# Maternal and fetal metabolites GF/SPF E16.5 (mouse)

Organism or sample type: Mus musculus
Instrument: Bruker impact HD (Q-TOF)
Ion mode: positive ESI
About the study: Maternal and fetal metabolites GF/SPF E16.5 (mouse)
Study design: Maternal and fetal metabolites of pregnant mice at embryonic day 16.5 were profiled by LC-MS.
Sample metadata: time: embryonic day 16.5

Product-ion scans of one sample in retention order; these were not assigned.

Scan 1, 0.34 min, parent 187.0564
87.0788, 12.00
116.0434, 10.80
128.0699, 9.20
131.9690, 13.60
142.0880, 10.40
147.0343, 15.60
168.0582, 6.80
168.1005, 5.60
169.0117, 10.40
187.0563, 100.00

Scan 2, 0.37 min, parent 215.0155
84.9600, 10.05
125.9857, 12.78
131.9260, 16.89
149.9413, 7.76
163.0174, 13.70
165.0061, 9.59
169.0080, 18.26
169.0889, 12.78
172.9498, 10.50
179.0263, 8.22
183.0201, 8.22
192.9985, 15.98
215.0165, 100.00

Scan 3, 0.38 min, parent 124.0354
78.0289, 32.91
80.0521, 50.62
87.0087, 34.17
124.0355, 100.00

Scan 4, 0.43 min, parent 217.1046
115.0328, 4.50
116.9566, 6.53
127.0331, 4.73
128.0740, 5.63
146.9897, 3.83
151.9383, 5.18
159.0656, 6.53
165.0062, 10.36
170.1170, 4.73
171.9849, 2.93
174.9570, 4.50
193.0001, 18.47
194.0050, 6.30
194.9636, 6.98
211.0164, 6.98
217.1030, 100.00

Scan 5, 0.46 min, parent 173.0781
74.9284, 8.50
84.9594, 34.42
100.9870, 18.21
108.9138, 4.45
120.9745, 11.33
128.9854, 11.74
131.9267, 7.29
132.1014, 8.50
143.9927, 8.50
149.0367, 14.17
156.9612, 12.95
163.0055, 10.12
173.0785, 100.00

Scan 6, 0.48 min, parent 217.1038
84.9607, 7.51
100.9900, 2.92
115.0391, 3.55
125.0315, 5.64
128.0673, 11.27
135.9088, 6.68
143.9958, 9.19
146.9926, 10.02
156.9223, 3.34
174.9544, 4.17
193.0067, 16.70
195.0166, 3.76
211.0052, 7.10
217.1051, 100.00

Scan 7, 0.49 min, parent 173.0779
74.9263, 5.36
84.9613, 33.03
90.9033, 10.71
109.1014, 15.17
131.9319, 56.69
132.1012, 12.05
132.9321, 11.61
141.9890, 14.73
142.9621, 12.50
155.9733, 12.95
162.0050, 20.98
163.0123, 12.95
167.9477, 12.05
173.0781, 100.00

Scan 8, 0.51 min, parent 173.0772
84.9601, 21.09
125.9867, 13.15
131.9284, 11.23
131.9507, 6.30
142.9847, 6.85
143.9869, 5.21
149.9395, 5.48
150.0132, 5.21
150.9362, 4.66
155.9691, 7.40
162.0081, 10.96
166.9878, 5.48
167.9894, 7.40
170.0187, 6.85
173.0789, 100.00

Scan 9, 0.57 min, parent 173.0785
84.9618, 15.86
109.0995, 7.79
125.9838, 6.99
131.0014, 7.79
132.0978, 6.99
140.9587, 4.03
143.9867, 7.26
144.9783, 4.03
145.9954, 7.26
146.0253, 5.65
148.9742, 6.18
149.9358, 7.26
150.0179, 12.10
154.9397, 6.18
154.9703, 5.38
155.9682, 6.72
167.9327, 5.65
173.0776, 100.00

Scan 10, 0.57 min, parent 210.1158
86.0975, 5.98
98.9786, 12.92
102.9667, 5.02
132.1001, 100.00
133.1052, 10.77
153.9808, 6.46
159.9928, 6.94
163.9385, 5.50
180.9810, 7.89
188.9324, 5.50

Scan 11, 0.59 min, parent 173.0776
84.9588, 17.64
88.0057, 6.94
97.9896, 4.88
102.9720, 5.44
105.0091, 4.50
115.0746, 3.94
125.9869, 26.07
128.9677, 3.19
132.0071, 4.69
138.9930, 5.44
143.0040, 6.19
143.9972, 23.65
146.9964, 4.32
149.0025, 5.25
150.0129, 12.76
150.9440, 3.19
150.9625, 2.63
151.0206, 4.13
155.1055, 12.01
162.0065, 11.25
165.0147, 3.00
166.9877, 4.13
173.0757, 100.00

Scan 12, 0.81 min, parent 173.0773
84.9570, 24.24
90.9457, 5.36
120.0908, 3.22
125.9827, 17.60
131.9317, 3.43
133.9807, 7.29
143.9934, 3.00
144.9987, 7.51
150.0014, 3.65
150.0195, 8.15
150.9682, 4.29
151.0199, 4.72
153.9589, 6.87
154.9641, 5.58
167.9505, 8.37
173.0780, 100.00

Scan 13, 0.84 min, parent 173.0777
80.9441, 7.23
84.9601, 29.37
99.1049, 3.96
102.9673, 5.36
125.9864, 6.52
128.0582, 3.73
143.9974, 16.32
145.0043, 6.99
146.9768, 5.36
149.9446, 6.76
162.0073, 14.45
167.9514, 7.69
173.0787, 100.00

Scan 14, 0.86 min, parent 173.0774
84.9599, 19.68
85.9726, 3.04
88.0055, 5.15
94.0632, 9.84
102.9668, 4.68
124.9726, 5.62
125.9849, 11.24
131.9286, 3.98
142.9807, 7.03
143.9959, 20.84
149.9410, 4.21
149.9623, 4.21
150.0123, 10.30
150.9698, 5.86
155.0143, 4.45
155.0622, 7.26
162.0061, 6.79
165.0005, 9.13
173.0777, 100.00

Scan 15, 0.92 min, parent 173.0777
84.9601, 40.16
85.0092, 4.02
90.9030, 4.23
102.9702, 4.02
121.0047, 5.92
125.9840, 8.67
131.9321, 4.86
143.9961, 20.94
145.9820, 6.13
149.9620, 4.23
150.0153, 5.29
160.0917, 6.98
161.9533, 6.76
162.0054, 10.57
167.0008, 5.29
168.9794, 6.56
173.0769, 100.00

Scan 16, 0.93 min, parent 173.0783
84.9578, 31.01
102.9616, 5.80
125.9874, 13.05
139.0134, 5.80
142.9813, 8.12
143.9981, 26.66
148.9990, 6.96
149.9379, 7.82
162.0116, 14.78
163.0159, 4.93
165.0052, 4.93
173.0773, 100.00

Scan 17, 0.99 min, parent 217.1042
84.9458, 2.55
125.0953, 1.95
128.0721, 4.50
130.9689, 3.45
134.9571, 6.30
140.0667, 3.45
154.9412, 4.05
165.0026, 2.40
173.0803, 5.26
174.9925, 2.70
177.0098, 2.70
177.9893, 3.00
183.0028, 7.66
185.0281, 4.35
187.9191, 6.01
194.9780, 2.55
204.0898, 5.71
217.1045, 100.00

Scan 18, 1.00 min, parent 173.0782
84.9583, 27.03
85.9453, 5.90
115.0356, 6.83
125.9855, 14.90
130.0585, 7.76
130.9669, 15.53
131.9064, 11.18
132.0029, 8.39
140.0346, 9.31
143.9947, 16.15
148.0352, 8.07
149.0385, 8.07
149.9599, 7.14
150.0131, 9.31
153.9610, 7.45
162.0063, 25.15
173.0789, 100.00

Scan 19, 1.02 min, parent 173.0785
84.9661, 15.06
102.9678, 7.19
109.0977, 7.53
125.9863, 18.15
143.9791, 9.93
143.9978, 26.71
149.9327, 8.22
150.0122, 22.95
161.0116, 8.91
173.0783, 100.00

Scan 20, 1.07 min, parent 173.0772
84.9608, 34.40
122.0117, 16.05
125.9836, 22.02
130.9622, 8.26
143.9939, 44.95
149.9378, 11.01
155.9744, 10.55
162.0062, 27.08
173.0801, 100.00

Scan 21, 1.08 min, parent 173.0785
84.9589, 25.90
120.9790, 6.48
121.0051, 5.70
125.9634, 8.81
125.9834, 10.88
128.0096, 4.66
128.0928, 3.88
131.0018, 8.55
132.0040, 4.92
133.9754, 6.22
140.0185, 7.25
143.9955, 31.08
147.9928, 5.96
149.9216, 4.66
149.9630, 4.92
150.0125, 6.48
167.0148, 5.70
171.0685, 4.92
173.0765, 100.00

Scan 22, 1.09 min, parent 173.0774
84.9582, 42.14
90.9003, 6.69
100.1135, 11.37
102.9722, 15.38
109.0989, 10.70
114.0565, 7.03
120.9806, 7.03
125.9855, 6.35
131.0289, 8.36
139.0187, 7.03
140.9517, 8.70
144.0008, 8.36
148.9978, 8.70
150.0164, 6.02
155.0302, 4.68
162.0094, 11.71
168.9292, 5.02
169.9461, 3.68
173.0794, 100.00

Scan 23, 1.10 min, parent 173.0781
84.9605, 13.53
102.9701, 12.23
125.9841, 5.15
128.9905, 4.93
130.0581, 4.51
131.9271, 5.36
134.1519, 6.01
143.9965, 3.86
155.9749, 3.86
162.0094, 6.44
163.0093, 11.80
173.0781, 100.00

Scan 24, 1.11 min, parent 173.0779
84.9584, 48.29
102.9689, 17.03
119.9516, 11.15
120.9794, 5.57
122.0203, 4.95
125.9899, 14.25
129.1011, 10.53
131.9261, 8.36
132.0052, 5.57
132.9621, 6.50
133.9793, 8.67
138.9495, 4.64
143.9984, 16.10
144.9986, 6.19
149.9449, 6.19
150.0126, 6.19
153.9879, 6.50
154.9782, 6.50
162.0054, 14.25
167.0092, 10.83
167.9547, 4.64
170.9879, 9.29
173.0779, 100.00

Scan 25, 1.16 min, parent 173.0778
84.9583, 19.13
86.9548, 7.24
102.9735, 6.38
110.0040, 6.09
115.0344, 7.24
125.9878, 16.81
128.9883, 8.70
143.9949, 9.56
145.0020, 7.24
149.9368, 7.24
150.0103, 12.18
152.0381, 7.54
155.0082, 5.51
173.0771, 100.00

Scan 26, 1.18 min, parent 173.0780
84.9590, 17.57
84.9807, 3.78
86.9645, 4.27
125.9880, 9.20
130.9666, 3.94
131.9304, 3.45
131.9751, 3.28
132.0055, 3.61
143.9945, 12.98
144.9581, 3.61
146.9627, 3.45
148.9718, 5.42
149.9362, 7.71
150.0116, 7.56
150.9365, 4.10
151.9368, 7.39
151.9618, 4.27
155.9719, 4.60
162.0100, 11.33
166.9942, 3.78
173.0778, 100.00

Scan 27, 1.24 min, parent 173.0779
84.9575, 40.41
91.9220, 3.39
102.9680, 5.65
119.0054, 7.06
125.9825, 5.65
131.9326, 6.78
133.9678, 8.76
135.0178, 7.06
143.9945, 45.19
148.9745, 5.65
154.9180, 7.63
155.9786, 5.37
161.9907, 6.49
162.0085, 10.45
163.0093, 6.21
173.0782, 100.00

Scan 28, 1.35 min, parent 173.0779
84.9575, 31.32
100.9952, 6.89
116.0013, 8.00
120.9855, 6.67
125.9750, 6.45
132.9611, 4.67
143.9946, 12.45
144.9627, 5.78
145.0022, 10.67
149.9416, 8.89
150.0128, 8.45
150.9365, 5.55
154.9684, 3.78
161.9390, 6.45
162.0061, 10.22
164.0080, 5.11
173.0770, 100.00

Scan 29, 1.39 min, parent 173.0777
84.9586, 46.12
85.9613, 4.19
102.9675, 9.03
111.9843, 10.00
125.9857, 19.68
126.9816, 7.10
127.0742, 9.68
134.9746, 8.39
137.1344, 8.71
143.9952, 13.87
153.9643, 8.06
155.1086, 5.16
162.0096, 20.64
163.0120, 6.77
166.9859, 13.22
173.0776, 100.00

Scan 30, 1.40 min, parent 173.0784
84.9602, 16.91
85.9623, 3.48
91.0537, 4.11
115.0327, 4.27
116.9673, 2.37
120.9782, 3.79
125.9875, 20.07
131.0282, 4.58
144.0020, 7.11
144.1795, 2.53
149.9447, 2.53
152.9518, 3.63
162.0018, 10.11
173.0791, 100.00

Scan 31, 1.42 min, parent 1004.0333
83.0192, 6.73
169.0455, 8.52
236.0914, 6.73
352.3974, 9.86
452.1658, 8.52
650.7648, 10.76
677.9639, 10.31
679.6489, 5.38
688.6772, 8.07
724.0081, 15.25
734.0392, 12.56
761.9214, 10.76
772.8164, 7.18
788.6475, 8.52
790.9972, 8.97
848.9578, 5.83
889.8664, 4.93
894.2151, 9.42
899.4442, 5.38
904.5155, 7.62
907.6480, 5.83
943.8102, 9.42
943.9154, 18.84
943.9968, 100.00
945.0209, 24.22
946.9066, 6.73

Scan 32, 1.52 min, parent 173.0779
84.9592, 9.86
102.9728, 8.10
111.9856, 7.39
120.9817, 11.62
126.9855, 8.45
132.9808, 12.32
143.9963, 13.73
149.9618, 8.80
150.0108, 15.84
151.9373, 5.63
155.9818, 17.96
162.0078, 9.86
173.0774, 100.00

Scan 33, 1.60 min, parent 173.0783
84.9585, 11.31
85.9609, 4.88
113.9292, 6.94
119.0297, 9.00
121.0091, 7.45
125.9852, 5.91
149.9378, 14.39
149.9608, 9.77
162.0000, 6.17
173.0800, 100.00

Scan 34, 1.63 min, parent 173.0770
84.9615, 4.53
122.0174, 12.60
131.0002, 11.08
131.9221, 5.79
132.0055, 11.84
134.0392, 6.30
149.0018, 6.30
150.0122, 11.84
155.0702, 6.30
162.9738, 4.79
173.0798, 100.00

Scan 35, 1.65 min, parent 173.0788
84.9587, 14.37
121.0062, 4.89
125.9887, 8.91
127.9901, 6.03
129.9774, 5.75
129.9915, 6.03
130.0533, 7.47
132.0059, 14.94
133.0047, 6.90
136.0019, 5.46
149.9582, 7.47
149.9896, 5.75
150.0133, 11.49
156.9601, 7.76
167.0187, 7.76
173.0763, 100.00

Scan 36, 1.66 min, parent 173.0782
113.9428, 5.81
121.0130, 10.97
131.9222, 22.90
133.9663, 5.81
149.0027, 7.74
149.9408, 15.81
150.0184, 13.22
155.9683, 13.87
156.9709, 6.45
163.0071, 7.74
173.0790, 100.00

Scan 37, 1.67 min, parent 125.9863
84.9591, 100.00
102.9620, 8.90
102.9763, 8.18
118.0107, 11.39

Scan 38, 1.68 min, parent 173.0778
116.0742, 5.29
128.0278, 8.64
132.0019, 5.57
149.9389, 19.49
149.9898, 5.57
150.0185, 7.52
151.9935, 7.52
154.9578, 5.01
162.0075, 9.19
163.0285, 6.96
167.0028, 5.85
169.0020, 9.75
173.0778, 100.00

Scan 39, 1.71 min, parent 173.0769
91.0513, 8.70
109.1011, 9.03
125.9887, 6.02
129.1031, 12.37
131.9303, 7.36
132.0062, 10.03
143.9984, 18.05
145.9906, 11.04
148.9998, 8.03
150.0157, 23.41
150.9642, 8.70
151.0194, 6.02
161.9734, 12.71
167.9518, 4.68
173.0788, 100.00

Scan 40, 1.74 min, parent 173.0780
84.9583, 27.39
95.0123, 9.92
125.9791, 9.12
131.9304, 5.16
133.0068, 6.35
144.0022, 17.46
150.0101, 24.60
167.9701, 11.11
173.0784, 100.00
